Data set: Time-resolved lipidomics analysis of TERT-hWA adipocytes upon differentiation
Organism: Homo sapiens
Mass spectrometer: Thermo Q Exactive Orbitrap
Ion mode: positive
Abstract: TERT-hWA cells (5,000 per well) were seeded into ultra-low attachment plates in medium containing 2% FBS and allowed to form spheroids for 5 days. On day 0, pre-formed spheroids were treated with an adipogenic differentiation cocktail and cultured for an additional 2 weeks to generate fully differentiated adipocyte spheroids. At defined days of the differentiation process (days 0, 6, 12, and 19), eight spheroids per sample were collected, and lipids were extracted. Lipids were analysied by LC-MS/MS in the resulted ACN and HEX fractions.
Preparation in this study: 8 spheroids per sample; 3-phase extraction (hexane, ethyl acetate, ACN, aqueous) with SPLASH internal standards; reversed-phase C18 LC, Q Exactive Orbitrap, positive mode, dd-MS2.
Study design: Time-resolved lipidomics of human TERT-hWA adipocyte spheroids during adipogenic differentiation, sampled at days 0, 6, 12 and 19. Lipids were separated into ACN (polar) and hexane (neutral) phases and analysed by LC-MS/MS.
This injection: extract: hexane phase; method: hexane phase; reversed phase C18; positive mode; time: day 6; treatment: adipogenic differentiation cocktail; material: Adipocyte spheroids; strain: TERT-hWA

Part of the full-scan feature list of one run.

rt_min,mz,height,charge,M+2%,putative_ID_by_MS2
15.89,843.7059,2.8e5,1,-,
16.02,762.6618,9.2e5,1,16,TG 44:3; C47H84O6 [M+NH4]+
16.02,767.6172,8.1e5,1,16,
16.02,783.5910,3.1e5,1,20,
16.11,980.2797,4.2e5,1,88,
16.15,710.6305,4.1e5,1,14,TG 40:1; C43H80O6 [M+NH4]+
16.15,715.5857,3.6e5,1,-,
16.20,664.5886,2.7e5,1,-,
16.24,529.4626,6.0e5,1,-,
16.24,669.5440,4.1e5,1,11,
16.37,736.6461,5.7e5,1,16,
16.37,741.6014,5.1e5,1,-,
16.68,724.6461,3.1e5,1,-,TG 41:1; C44H82O6 [M+NH4]+
16.68,729.6014,2.7e5,1,-,
16.77,672.6274,6.4e5,1,11,
16.77,650.6456,5.0e5,1,11,Cer 42:1;O2; C42H83NO3 [M+H]+
16.90,836.6561,4.1e5,1,22,
16.90,840.7080,2.6e5,1,-,
16.95,1054.2976,4.5e5,1,104,
16.99,926.6665,1.1e7,1,24,
16.99,931.6215,6.1e6,1,23,
16.99,954.6973,3.9e6,1,25,
16.99,947.5953,3.6e6,1,28,
16.99,940.6817,3.3e5,1,25,
16.99,1010.7601,2.9e5,1,-,
17.08,790.6925,8.7e6,1,17,TG 46:3; C49H88O6 [M+NH4]+
17.08,795.6476,5.2e6,1,16,C49H88O6 [M+Na]+
17.08,818.7233,1.1e6,1,16,
17.13,811.6215,1.5e6,1,19,
17.17,764.6770,2.4e6,1,15,
17.17,769.6324,1.7e6,1,15,
17.17,866.7240,4.5e5,1,25,TG 52:7; C55H92O6 [M+NH4]+
17.17,871.6794,3.3e5,1,-,
17.21,785.6064,5.3e5,1,18,
17.26,738.6615,4.6e5,1,13,
17.26,743.6169,3.5e5,1,-,
17.30,816.7083,9.9e5,1,-,
17.30,821.6637,8.0e5,1,-,
17.34,837.6376,2.9e5,1,21,
17.48,847.6796,5.0e5,1,-,
17.48,880.7180,4.4e5,1,-,
17.48,885.6725,3.5e5,1,-,
17.52,892.7399,7.7e5,1,-,TG 54:8; C57H94O6 [M+NH4]+
17.52,897.6951,7.2e5,1,-,C57H94O6 [M+Na]+
17.52,913.6693,3.3e5,1,-,
17.61,804.7087,3.9e5,1,18,TG 47:3; C50H90O6 [M+NH4]+
17.61,809.6638,3.5e5,1,15,
17.74,1128.3178,4.2e5,1,103,
17.78,413.2667,2.0e6,1,4,
17.78,301.1413,1.2e6,-,-,
17.78,335.1256,5.3e5,-,-,
17.92,894.7549,1.1e6,1,-,
17.92,899.7107,9.5e5,1,21,
17.92,915.6847,4.0e5,1,23,
17.96,868.7394,1.4e6,1,-,
17.96,873.6948,1.2e6,1,21,
17.96,889.6689,4.7e5,1,-,
18.09,823.6783,1.7e7,1,16,
18.09,839.6520,4.5e6,1,20,
18.09,842.7232,7.2e5,1,-,TG 50:5; C53H92O6 [M+NH4]+
18.09,891.6669,3.9e5,1,-,
18.14,818.7234,4.3e7,1,18,
18.14,846.7533,4.8e6,1,19,
18.14,902.8164,5.3e5,1,21,
18.14,832.7386,4.3e5,1,-,
18.14,888.8010,3.3e5,1,-,
18.14,874.7841,2.8e5,1,-,
18.23,982.7280,6.9e5,1,30,
18.27,792.7080,2.2e7,1,16,
18.27,876.8008,2.9e5,1,-,
18.32,797.6632,9.1e6,1,16,
18.32,844.7390,5.4e6,1,-,TG 50:4; C53H94O6 [M+NH4]+
18.32,813.6371,2.4e6,1,19,
18.36,849.6945,2.5e6,1,-,C53H94NaO6+
18.36,766.6925,2.3e6,1,15,TG 44:1; C47H88O6 [M+NH4]+
18.36,771.6480,1.1e6,1,16,C47H88O6 [M+Na]+
18.36,873.7728,3.4e5,-,-,
18.36,787.6220,2.7e5,1,-,
18.41,865.6694,7.4e5,1,-,
18.55,920.7711,8.8e5,1,-,
18.55,925.7265,6.2e5,1,-,
18.55,941.7004,2.9e5,1,-,
18.64,832.7400,1.7e6,1,18,
18.64,837.6953,1.0e6,1,16,
18.64,853.6691,3.0e5,1,-,
18.68,894.7556,1.5e6,1,-,
18.68,899.7110,1.2e6,1,-,
18.68,915.6849,5.0e5,1,-,
18.73,982.7296,3.7e5,1,-,
18.77,806.7244,1.2e6,1,16,TG 47:2; C50H92O6 [M+NH4]+
18.77,811.6796,8.0e5,1,16,
18.77,569.4339,4.4e5,1,-,
18.77,891.6844,3.8e5,1,-,
18.86,1077.6957,6.2e5,1,31,
18.86,1100.7714,3.8e5,1,31,
18.86,1093.6697,3.5e5,1,36,
18.90,1072.7404,1.8e6,1,33,
18.90,858.7550,3.5e5,1,-,TG 51:4; C54H96O6 [M+NH4]+
18.90,943.7158,3.4e5,1,28,
18.95,927.7418,9.0e5,1,24,C59H100O6 [M+Na]+
18.95,731.5982,4.3e5,1,-,
19.04,901.7258,1.9e6,1,19,
19.04,917.7002,6.4e5,1,77,
19.08,896.7698,4.4e6,1,-,
19.08,875.7105,1.2e6,1,-,
19.13,851.7094,1.8e7,1,19,C53H96O6 [M+Na]+
19.13,867.6831,4.3e6,1,22,
19.13,870.7539,3.3e6,1,-,
19.13,846.8225,2.9e5,-,-,
19.13,888.8032,2.7e5,1,-,
19.17,846.7545,6.4e7,1,19,TG 50:3; C53H96O6 [M+NH4]+
19.17,874.7834,5.4e6,1,19,
19.17,1130.8162,9.2e5,1,37,
19.17,930.8480,8.9e5,1,20,
19.17,916.8328,4.4e5,1,23,
19.17,902.8152,4.0e5,1,-,
19.26,922.7858,1.3e6,1,-,TG 56:7; C59H100O6 [M+NH4]+
19.31,820.7394,1.0e8,1,17,TG 48:2; C51H94O6 [M+NH4]+
19.31,825.6940,2.1e7,1,16,C51H94O6 [M+Na]+
19.31,849.7694,4.7e6,1,6,
19.31,841.6678,4.2e6,1,22,
19.31,904.8320,1.3e6,1,20,
19.31,890.8174,7.3e5,1,24,
19.31,877.7986,4.5e5,-,-,
19.31,549.4875,4.0e5,1,-,
19.31,547.4721,3.9e5,1,-,
19.31,863.7904,3.0e5,-,-,
19.31,884.7706,2.9e5,1,-,
19.35,872.7695,9.0e6,1,-,
19.35,893.6898,5.4e5,1,-,
19.35,820.8032,4.6e5,1,-,
19.44,794.7241,1.3e7,1,16,
19.44,877.7256,2.0e6,1,-,
19.49,799.6793,4.0e6,1,15,
19.49,815.6536,8.5e5,1,18,
19.49,893.7011,5.0e5,-,-,
19.58,768.7086,7.9e5,1,13,
19.58,948.8022,5.2e5,1,-,
19.63,773.6641,3.4e5,1,-,
19.67,860.7708,2.4e6,1,-,TG 51:3; C54H98O6 [M+NH4]+
19.72,865.7262,1.2e6,1,18,C54H98O6 [M+Na]+
19.72,927.7422,4.9e5,1,-,
19.72,881.7004,3.1e5,1,23,
19.76,566.8895,4.4e5,-,-,
19.85,834.7557,3.0e6,1,17,TG 49:2; C52H96O6 [M+NH4]+
19.85,839.7110,1.7e6,1,16,
19.85,903.7420,1.3e6,1,-,
19.85,919.7165,5.1e5,1,-,
19.85,855.6852,4.4e5,1,24,
19.90,886.7866,4.6e5,1,-,TG 53:4; C56H100O6 [M+NH4]+
19.90,569.4339,3.7e5,-,-,
19.94,950.8178,1.0e6,1,-,TG 58:7; C61H104O6 [M+NH4]+
19.94,955.7734,5.9e5,1,23,C61H104NaO6+
19.94,429.2406,2.7e5,1,-,
19.99,813.6956,4.5e5,1,-,
20.03,929.7574,1.6e6,1,22,C59H102NaO6+
20.03,808.7400,8.3e5,1,20,
20.03,945.7316,4.7e5,1,-,
20.07,924.8018,3.4e6,1,-,TG 56:6; C59H102O6 [M+NH4]+
20.16,874.7862,4.6e7,1,20,
20.16,879.7410,1.5e7,1,19,
20.16,895.7149,3.4e6,1,23,
20.16,958.8795,6.1e5,1,25,
20.16,947.7304,3.7e5,1,-,
20.21,902.8139,3.4e6,1,21,
20.21,898.7855,2.6e6,1,-,
20.21,944.8644,3.2e5,1,24,
20.21,930.8462,3.1e5,1,-,
20.21,874.6974,2.7e5,1,-,
20.30,869.6990,3.3e6,1,24,
20.30,905.7563,1.3e6,1,-,
20.34,848.7703,1.0e8,1,18,TG 50:2; C53H98O6 [M+NH4]+
20.34,853.7251,1.7e7,1,17,C53H98O6 [M+Na]+
20.34,900.8005,6.9e6,1,-,
20.34,877.8007,3.7e6,1,6,
20.34,932.8632,1.1e6,1,22,
20.34,918.8485,6.1e5,1,20,
20.34,922.7209,3.7e5,1,-,
20.34,549.4876,3.5e5,-,-,
20.34,575.5037,3.3e5,1,-,
20.43,829.7990,9.5e7,1,16,
20.43,828.7926,5.8e6,-,-,
20.43,857.8288,4.3e6,1,17,
20.43,913.8914,9.6e5,1,26,
20.43,570.5473,7.1e5,1,-,
20.43,902.7430,5.0e5,-,-,C53H101NNaO8+
20.43,885.8598,4.4e5,1,-,
20.43,523.4724,3.0e5,-,-,
20.48,834.7537,1.3e7,1,16,
20.48,850.7285,2.1e6,1,19,
20.48,833.7477,8.9e5,-,-,
20.48,843.8136,6.3e5,1,-,
20.48,899.8759,4.9e5,1,21,
20.48,856.8224,3.4e5,-,-,
20.48,871.8458,3.3e5,1,16,
20.52,354.2854,4.8e5,-,-,
20.57,822.7555,3.2e7,1,17,TG 48:1; C51H96O6 [M+NH4]+
20.57,827.7105,7.1e6,1,20,C51H96O6 [M+Na]+
20.57,906.8501,3.9e5,1,-,
20.57,730.5838,3.6e5,1,-,
